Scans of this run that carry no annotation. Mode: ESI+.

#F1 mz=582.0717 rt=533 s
81.0306	62
115.0743	37
117.0905	100
157.1044	38
175.1340	23
186.1246	69
215.1468	51
233.1716	53
244.1676	62
247.8360	34
248.1665	16
255.1573	24
267.1750	25
273.1850	48
302.2110	23
331.2263	29
351.2244	17
389.2472	29
400.2663	20
409.2737	24
409.7657	16
438.2877	24
438.7882	24
447.2956	30
467.3066	32
496.3222	16
545.3628	17
578.6488	16

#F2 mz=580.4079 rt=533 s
81.0309	76
115.0771	26
117.0902	100
157.1010	16
175.1291	23
186.1214	52
215.1474	25
233.1792	16
244.1708	22
247.8331	26
248.1724	14
267.1768	16
273.1875	21
282.2745	27
302.7091	16
308.2938	22
389.2425	16
409.2723	19
409.7688	22
429.2865	14
437.2882	12
445.2733	12
447.2938	12
525.8542	19
535.5383	14
553.3643	15

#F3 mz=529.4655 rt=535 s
128.0719	9
131.1005	10
154.0048	9
158.9325	10
158.9680	15
190.9033	24
190.9491	11
192.9435	17
203.1841	9
208.9115	15
221.1854	9
226.9472	21
231.2188	9
233.1841	11
239.8863	11
277.2466	10
293.2549	11
324.8040	11
337.2642	9
369.3603	10
491.0014	11
508.3783	14
526.0211	10
526.3513	14
527.4798	10
527.8503	16
527.8910	10
529.4666	100

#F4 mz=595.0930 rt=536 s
86.1096	8
99.0836	14
117.0908	64
137.1088	9
166.1339	8
175.1356	33
184.8872	13
186.1275	12
223.1491	11
233.1759	28
236.2399	50
252.2741	14
255.1581	15
264.2695	100
265.2713	29
278.2477	9
282.2810	18
283.2896	10
284.2642	8
314.2286	8
331.2089	8
346.7787	8
506.3369	10
558.5754	10
576.5865	39
577.5756	11
591.4055	17
592.5722	12

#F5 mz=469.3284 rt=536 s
80.9473	6
184.8896	14
185.8927	5
190.9033	11
195.1816	8
212.2375	21
228.2335	5
230.2552	9
249.2269	5
268.2787	5
283.2498	6
284.2750	9
284.8144	13
285.8190	5
302.8266	13
303.7598	5
319.8088	5
336.8878	9
359.3373	6
384.8593	7
399.9924	5
447.4047	5
465.3820	7
466.5386	6
466.8459	10
467.3123	34
467.8085	38
469.3302	100

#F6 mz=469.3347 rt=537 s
80.9481	6
140.9527	6
175.1295	10
184.8888	13
212.2330	10
213.2368	7
216.9222	6
219.2126	6
241.8506	6
252.8787	25
254.9408	5
282.8503	7
283.1217	6
283.2571	8
284.2681	5
284.8103	10
299.1156	6
302.8273	7
352.7916	7
424.7635	8
434.4195	6
452.4682	5
466.3067	7
467.2740	7
467.3110	40
467.3912	10
467.8107	6
469.3290	100

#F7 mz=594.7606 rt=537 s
81.0297	18
90.9777	7
99.0801	9
108.0866	9
117.0908	100
146.1125	12
175.1325	59
176.1368	10
186.1228	34
215.1449	19
224.2356	7
233.1736	26
236.2386	29
237.2435	16
244.1630	20
252.2691	8
264.2693	48
265.2731	14
273.1578	8
273.1957	8
282.2860	10
291.2179	15
331.2271	8
389.2605	8
505.3268	9
576.5691	65
577.5750	45
592.4536	7

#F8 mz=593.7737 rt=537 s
81.0303	23
87.0435	14
115.0726	12
117.0904	62
146.1134	10
157.0999	8
175.1336	25
186.1174	15
215.1438	15
224.2402	9
233.1749	15
236.2373	27
244.1682	23
254.2496	7
264.2690	38
273.1855	20
282.2780	11
291.2176	19
312.3214	6
576.4931	7
576.5742	45
577.5710	14
590.0650	27
590.3992	100
590.7366	89
591.0721	23
591.4080	13
591.7419	10

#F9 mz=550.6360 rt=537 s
80.9485	3
90.9809	4
117.0681	3
136.1216	3
158.9642	2
184.8878	2
200.1207	3
211.0451	2
216.0919	2
216.9179	2
225.0488	2
243.9501	2
255.2249	2
279.2411	2
280.9050	5
282.8144	3
295.2728	2
298.3497	16
299.3542	2
354.0103	2
363.3217	2
447.7208	2
507.8478	3
547.4034	2
547.4894	8
548.4692	3
548.5020	2
550.6287	100

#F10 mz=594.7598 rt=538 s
81.0319	8
99.0830	8
108.0867	8
117.0910	100
118.0957	9
146.1115	10
157.1011	10
175.1333	45
186.1252	50
215.1474	37
233.1758	31
234.1824	9
236.2381	25
244.1641	14
259.8518	7
264.2704	16
273.1862	9
282.2725	6
291.2170	7
302.2066	10
349.2609	7
429.2799	11
558.5651	10
576.5764	39
577.5757	14
591.4175	6
591.4577	8
591.7319	8

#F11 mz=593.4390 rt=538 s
81.0303	23
99.0808	9
115.0730	8
117.0908	79
137.1049	12
175.1331	46
184.8882	8
186.1219	38
215.1486	27
233.1739	31
244.1644	29
255.1592	9
264.2684	35
265.2710	13
273.1927	18
282.2782	10
291.2170	13
313.2705	8
371.2341	10
576.5711	47
577.5764	16
590.0659	58
590.4037	100
590.7303	32
591.0690	24
591.3956	19
591.4555	12
591.4928	11

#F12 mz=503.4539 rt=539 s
165.9253	3
170.9685	3
184.8922	9
190.9019	3
216.9214	3
222.1808	2
284.2523	2
286.8040	3
308.9588	2
320.8696	12
321.8572	2
352.8001	2
366.8172	3
367.1035	3
369.7682	2
378.7710	3
388.8527	5
389.8538	5
421.2776	3
421.9158	2
451.3519	2
457.2818	3
462.2753	3
471.3412	2
501.3786	6
501.4350	3
501.8327	2
503.4570	100

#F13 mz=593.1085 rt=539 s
81.0316	17
99.0811	12
101.0963	9
108.0855	21
117.0913	100
157.1008	12
175.1347	63
186.1249	48
215.1432	21
233.1731	40
234.1775	11
236.2407	13
237.2401	8
244.1677	13
264.2706	24
282.2821	7
291.2133	15
302.2106	6
317.8596	6
389.2486	11
563.3807	7
576.5704	34
577.5797	8
590.0679	59
590.4021	74
590.5652	6
590.7361	37
591.0681	27

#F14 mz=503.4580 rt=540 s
82.9432	3
90.9811	3
107.9626	5
117.0859	4
184.8633	3
185.8882	3
200.9561	6
208.9118	3
226.9348	3
234.8883	3
252.8685	7
253.8768	6
290.8833	3
320.8622	6
321.8651	5
324.7997	5
333.8334	3
388.8454	8
389.8491	3
412.7419	3
441.2263	3
485.9111	3
492.3116	4
500.4613	3
501.2387	4
501.3339	4
501.4048	6
503.4540	100

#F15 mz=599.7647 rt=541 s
81.0305	42
99.0796	32
101.0947	10
117.0905	100
157.1048	9
157.1224	12
175.1331	31
186.1245	70
215.1466	33
226.9514	11
233.1758	36
244.1689	35
247.8293	24
267.1801	16
273.1750	10
273.1919	11
302.2047	24
331.2141	12
380.2404	15
389.2512	14
409.2655	17
429.2903	9
438.2910	21
447.2924	13
467.3084	12
554.3765	14

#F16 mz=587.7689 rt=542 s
79.0639	23
80.9494	47
82.9403	20
90.9624	19
99.0794	41
101.0943	18
109.1006	18
117.0926	100
134.1551	18
137.0922	18
146.1097	44
175.1323	96
176.1125	36
176.1378	47
179.1521	22
204.1527	55
226.9524	25
233.1798	60
262.1930	47
284.8127	35
291.2156	27
302.9779	23
383.7979	22
551.4583	20
573.4116	18
584.3997	62
584.9114	43
585.4019	59

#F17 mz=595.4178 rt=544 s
81.0307	41
108.0855	31
115.0766	27
117.0885	100
137.1043	13
146.1099	22
157.1208	20
166.1266	12
175.1369	29
176.1356	20
186.1242	57
195.1514	18
215.1516	44
226.9551	21
233.1475	12
233.1771	29
234.1817	14
243.1586	17
244.1677	28
258.8972	11
273.1641	19
285.8089	12
291.2182	14
294.9397	12
310.3102	13
371.2498	17
389.2501	30
576.5693	17

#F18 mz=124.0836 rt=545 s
83.0594	3
115.9607	1
124.0865	100

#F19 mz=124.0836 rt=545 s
79.1044	1
84.0426	1
84.0548	1
124.0868	100

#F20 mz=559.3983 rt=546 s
89.0613	24
90.9774	19
117.0905	21
152.0710	7
158.9835	13
180.0788	9
184.8890	9
200.9569	7
216.9250	9
219.1011	8
226.9528	17
238.9125	8
286.8127	12
326.9150	11
342.7755	33
344.7753	11
345.7761	8
352.3704	9
395.0133	7
468.9512	9
499.0513	12
515.3463	8
525.3373	11
556.4766	10
556.5189	13
557.0133	8
557.4797	21
559.3923	100

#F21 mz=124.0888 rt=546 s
83.0604	4
93.9534	1
107.0596	3
117.9611	1
124.0865	100

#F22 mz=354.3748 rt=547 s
80.9473	8
90.9746	8
125.1338	9
127.1641	5
185.8706	6
185.9825	6
188.9057	7
198.0875	6
206.0978	7
226.9390	5
234.2256	6
284.8168	4
296.1425	5
302.8290	6
310.8326	5
336.3288	5
338.2957	6
338.3345	11
338.7736	8
341.9817	6
352.2201	6
352.8058	9
354.3761	100

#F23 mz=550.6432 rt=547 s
81.0293	16
90.9759	30
108.0912	17
111.1153	33
131.1073	19
158.9651	16
186.1563	16
216.0969	17
216.9207	23
218.9469	17
226.9513	25
228.0290	16
229.1214	22
239.9921	20
244.2018	19
254.9911	19
279.1622	16
280.2632	20
282.2802	32
296.2571	16
298.3439	100
299.3553	36
384.7423	31
502.9296	16
511.3027	20
537.0297	19
547.4843	23
548.4788	20

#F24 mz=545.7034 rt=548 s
80.9488	6
99.0792	7
146.1124	5
209.0782	5
215.1476	5
226.9539	11
227.0414	5
228.2090	6
242.9256	5
252.1791	6
256.9608	5
276.9539	5
293.9767	7
298.3617	6
331.9244	6
344.8698	5
362.8492	10
410.9981	6
479.8925	6
483.4647	8
497.1241	7
507.0336	8
528.4728	7
529.4772	13
543.4106	12
543.4680	21
543.9907	6
545.7041	100

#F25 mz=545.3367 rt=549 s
81.0279	6
90.9691	4
117.0839	4
152.0705	3
184.8741	4
203.0838	5
233.1597	4
243.9298	3
244.1536	4
252.8584	5
293.2123	3
316.8366	4
321.1417	4
339.8931	3
349.0036	3
352.8222	4
365.9395	3
418.9710	3
465.1891	3
469.3195	3
480.9649	4
528.4448	4
539.4896	3
543.3386	10
543.4072	8
543.4502	6
543.6629	12
545.3365	100

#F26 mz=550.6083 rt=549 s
80.9428	16
90.9701	16
101.0667	15
112.0681	16
115.9553	14
117.0802	17
158.9538	17
216.9117	48
278.2330	17
282.2620	38
285.7992	25
295.8808	14
296.2318	17
298.3262	100
299.3384	14
306.3725	14
308.2667	14
309.0960	14
318.9045	14
321.2339	14
324.7971	17
352.2835	22
360.0271	14
485.1274	19
485.3269	30
507.7247	18
534.8868	14
548.5283	15

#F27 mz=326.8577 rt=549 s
90.9699	100
112.0708	11
120.9806	6
151.0840	6
158.9507	53
178.9204	8
181.0740	9
184.0129	6
190.8886	5
195.0662	7
208.9014	16
210.0335	5
218.1260	5
238.8602	8
241.0777	6
259.0134	7
261.8786	11
263.8696	11
280.8708	7
284.8960	9
286.9606	8
293.1670	7
304.9139	9
309.1472	7
325.1020	7
325.1428	5
325.2076	7
325.2385	6

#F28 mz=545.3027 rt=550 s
96.9181	7
157.1003	5
194.9129	5
205.0528	6
206.1298	8
216.8717	6
216.8992	10
243.9065	11
275.8517	6
284.8622	6
298.3062	7
306.8693	7
337.8841	6
352.7554	7
410.0204	6
430.2481	6
433.8233	5
459.1475	6
510.7551	6
512.2664	6
525.0796	7
542.2286	7
542.3307	6
543.2880	23
543.3348	7
543.4112	16
543.6366	13
545.3019	100

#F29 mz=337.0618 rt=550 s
90.9629	4
105.0194	6
112.9131	10
169.0186	11
185.8721	7
224.9769	6
279.1985	5
293.0310	6
334.6976	5
335.1820	7
337.0655	100

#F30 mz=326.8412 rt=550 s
90.9431	7
90.9640	100
91.9633	6
116.9600	6
117.9453	6
125.0147	6
134.9843	6
158.9463	83
168.9417	7
189.9924	5
190.8831	16
192.8478	5
232.8855	6
233.8764	10
244.8564	6
245.0181	7
253.9950	6
256.8677	7
258.7939	6
260.8939	6
270.8820	6
281.8600	6
286.8721	6
292.6888	9
304.0309	6
311.2766	5
313.2078	6
320.0403	7

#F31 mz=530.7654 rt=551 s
80.9361	32
87.9393	15
90.9638	42
115.0584	17
120.9745	16
121.0137	13
156.9305	16
158.9460	48
184.8486	11
190.8761	22
191.8700	22
192.8862	12
196.8418	13
208.8617	17
217.1461	13
226.9250	100
261.0261	13
268.9338	13
283.2226	13
294.8300	12
324.9728	13
362.8847	21
402.2667	15
416.9042	16
420.6547	14
514.4046	14
528.4300	40
528.7224	20

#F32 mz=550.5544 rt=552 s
90.9632	31
101.0849	34
145.0825	35
147.0377	40
158.9212	36
190.8807	49
203.1069	42
216.9015	44
217.1679	39
226.9241	50
245.9788	39
279.2431	34
280.2256	31
284.7700	40
298.3083	80
299.3134	40
300.3251	44
314.8430	39
411.7614	44
463.1183	43
483.6738	32
485.3131	35
521.3848	39
547.3393	48
547.4075	39
548.2900	31
548.4372	100
548.5564	43

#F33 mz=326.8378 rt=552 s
80.9393	12
90.9649	100
113.1245	3
150.0172	4
158.9472	39
176.9537	4
184.8661	3
186.2005	8
190.8772	9
190.9517	10
219.0151	4
243.8549	5
251.8817	5
260.8961	4
261.8646	5
263.8554	4
267.0789	5
270.2418	5
279.8569	5
281.8701	4
302.8898	4
305.8817	4
325.1705	6
325.2436	9
325.2935	5

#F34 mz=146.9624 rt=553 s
103.0290	3
122.9485	6
123.9493	100
133.9424	16
146.9629	18

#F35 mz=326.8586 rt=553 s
90.9701	100
91.0902	6
108.9816	7
115.9572	8
117.9500	7
158.9050	7
158.9301	11
158.9548	64
159.0000	11
159.9515	6
194.8519	11
194.9473	8
207.8475	10
217.8633	6
220.8574	9
235.8816	8
238.8610	8
245.8305	8
248.1783	8
253.8957	7
261.8066	8
263.8695	12
277.9348	9
281.8846	12
284.8033	12
303.8110	9
310.2805	7
312.8580	7

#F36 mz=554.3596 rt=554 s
80.9476	5
158.9598	10
170.9560	6
176.0281	8
216.9278	15
252.9781	5
280.8937	7
282.2739	13
284.8110	6
298.3407	6
299.3024	11
348.7907	6
387.1804	6
391.3589	5
418.7984	7
472.4110	6
485.3646	13
509.1975	6
535.5481	6
536.5198	5
550.6342	28
551.3746	8
551.5375	14
551.6302	100
552.1859	7
552.5216	6
552.5632	11
552.6313	16

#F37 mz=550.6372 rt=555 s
80.9475	2
82.9441	2
132.9875	1
147.0167	2
195.9745	2
216.1422	2
216.9244	8
226.9498	2
235.2027	2
243.9392	3
245.2388	2
279.2241	2
282.2796	4
292.2256	2
296.2609	2
297.3311	2
298.3484	10
352.9667	2
380.1818	2
428.5057	2
434.8413	2
466.6934	2
504.2606	2
511.4312	2
535.5215	2
547.3546	3
548.4891	3
550.6315	100

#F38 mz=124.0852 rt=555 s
79.0605	1
80.0488	1
83.0603	3
85.0745	1
107.0160	1
116.9707	1
124.0864	100

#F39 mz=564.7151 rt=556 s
90.9772	23
95.0839	5
158.9662	37
174.9523	5
226.9511	29
281.2794	6
282.2789	27
283.2971	7
299.3020	8
310.3115	9
311.3191	17
321.8739	6
327.3379	7
352.7943	10
362.9234	11
363.8479	5
396.2392	5
418.9571	6
430.9206	15
501.9186	6
536.5521	6
549.3495	5
561.4240	5
561.4870	13
561.9412	6
562.3752	7
562.4802	7
564.7160	100

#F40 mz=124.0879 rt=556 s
81.0712	1
83.0568	1
100.9485	1
124.0868	100

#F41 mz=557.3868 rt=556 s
80.9494	15
90.9745	7
121.0986	6
133.0876	7
177.0924	6
216.9160	7
281.2699	8
283.1157	7
284.8127	7
300.8403	5
304.8804	7
342.7695	11
352.8013	9
365.1382	6
387.0361	8
387.1097	7
388.8529	9
429.2948	7
515.9319	8
518.2202	5
536.5177	7
554.3732	100
554.4457	7
554.8223	8
554.8759	49
555.3790	36
555.4719	7
555.8713	7

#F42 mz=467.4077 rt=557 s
80.9511	4
82.9408	3
90.9769	3
158.9660	10
184.8898	12
186.1253	4
212.2363	25
213.2060	5
216.9280	8
223.0984	4
227.9606	4
231.0632	4
233.0198	3
250.1148	3
252.8800	4
283.2611	5
285.7032	3
285.8120	7
291.2183	3
352.8031	20
354.7996	3
370.8240	4
399.1692	3
423.7978	3
429.0222	3
459.9932	4
465.4015	4
467.4070	100

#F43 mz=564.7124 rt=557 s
90.9760	10
119.0832	7
132.9883	7
157.1225	7
158.9625	28
186.8926	7
225.2240	8
226.9522	45
233.9056	7
235.1675	7
252.2737	8
282.2809	26
293.2128	7
310.3105	15
395.3942	9
399.9569	8
430.9089	9
469.3241	10
499.2461	9
553.2015	8
561.3088	23
561.3962	9
561.4888	35
562.3781	15
562.4951	13
562.5295	10
562.8705	8
564.7137	100

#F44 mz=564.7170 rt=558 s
90.9750	8
107.9664	3
158.9650	20
177.1165	3
184.8882	6
190.8992	3
226.9532	24
282.2794	11
284.8175	6
294.9391	10
308.9903	4
310.3131	5
362.9272	4
395.2592	3
430.9046	3
490.4651	3
543.5852	3
544.4679	4
560.5140	4
561.3383	4
561.4069	4
561.4841	6
561.5347	6
561.9853	4
562.3196	5
562.4391	4
562.4949	7
564.7163	100

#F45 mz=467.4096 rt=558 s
90.9748	6
151.1496	6
162.9946	8
174.0901	8
184.8904	20
212.2380	13
213.2389	7
226.9440	5
230.2472	20
239.2405	5
252.8747	19
310.3119	7
312.3893	6
313.7982	10
352.8129	9
400.9572	5
427.2318	9
429.0023	8
443.8031	9
464.8093	5
465.2331	8
465.3149	9
465.4003	6
467.4074	100

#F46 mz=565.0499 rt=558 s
81.0305	3
90.9795	8
158.9643	8
167.0643	3
175.1296	3
177.1237	5
200.9535	3
206.1505	3
226.9512	20
233.1664	4
237.2262	4
282.2750	4
284.8159	4
310.3156	5
311.3012	3
322.7363	3
326.8694	3
327.8771	3
362.9283	3
398.8091	3
504.6924	3
561.4611	4
562.3268	7
562.4694	3
562.5175	3
562.7119	5
563.3577	11
565.0535	100

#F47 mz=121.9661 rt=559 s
112.0392	5
119.9556	6
121.9649	100

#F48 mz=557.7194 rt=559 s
81.0271	10
90.9725	12
157.1237	12
158.9630	27
172.9875	11
191.0706	9
206.1475	8
216.9236	10
222.9774	7
235.1599	16
264.1848	15
342.1674	7
352.8009	12
353.2490	7
371.2430	13
411.2769	7
420.2831	19
420.7817	8
421.7871	7
429.2874	11
487.3283	8
543.5967	9
545.3594	9
554.3687	68
554.8760	100
554.9324	8
555.3769	26
555.7644	7

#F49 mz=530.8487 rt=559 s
90.9740	17
99.9873	8
101.0742	7
107.9639	11
136.0021	6
158.9625	35
184.8773	10
184.8894	13
190.8954	17
191.8819	12
197.1079	6
208.9116	15
210.9213	7
226.9514	100
252.1513	6
262.9193	8
267.9736	9
280.8385	7
284.8145	7
332.9373	7
352.8103	10
362.9301	13
368.9573	8
376.7965	7
403.9724	9
439.2322	7
528.5026	13
529.2706	8

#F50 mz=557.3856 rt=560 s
80.9470	9
90.8941	9
107.9651	9
109.0949	6
135.0003	6
184.8686	7
184.8914	12
193.1429	7
206.1041	7
218.9030	7
235.1664	13
264.1803	7
273.1832	6
284.7901	6
299.2976	6
318.1192	6
320.8764	9
342.7700	7
351.2499	7
371.2391	12
420.6809	7
507.1458	8
544.8568	7
554.2921	9
554.3730	100
554.8768	74
555.3681	41
555.8602	13

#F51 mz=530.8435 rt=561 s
90.9733	17
124.1075	6
158.9474	6
158.9637	9
184.8893	5
190.8970	7
210.9040	4
216.9197	5
226.9529	100
227.9558	6
228.9589	4
294.9413	9
296.9935	5
298.2736	4
363.0959	8
364.8982	4
376.3279	4
383.0306	4
390.2031	4
392.9285	6
400.7314	6
473.2045	6
487.2772	4
487.5201	5
528.3762	5
528.5155	6
528.8766	4
529.2888	7

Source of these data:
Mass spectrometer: impact
Run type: blank
Method: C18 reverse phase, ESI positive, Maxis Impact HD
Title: Malawi Legume Study
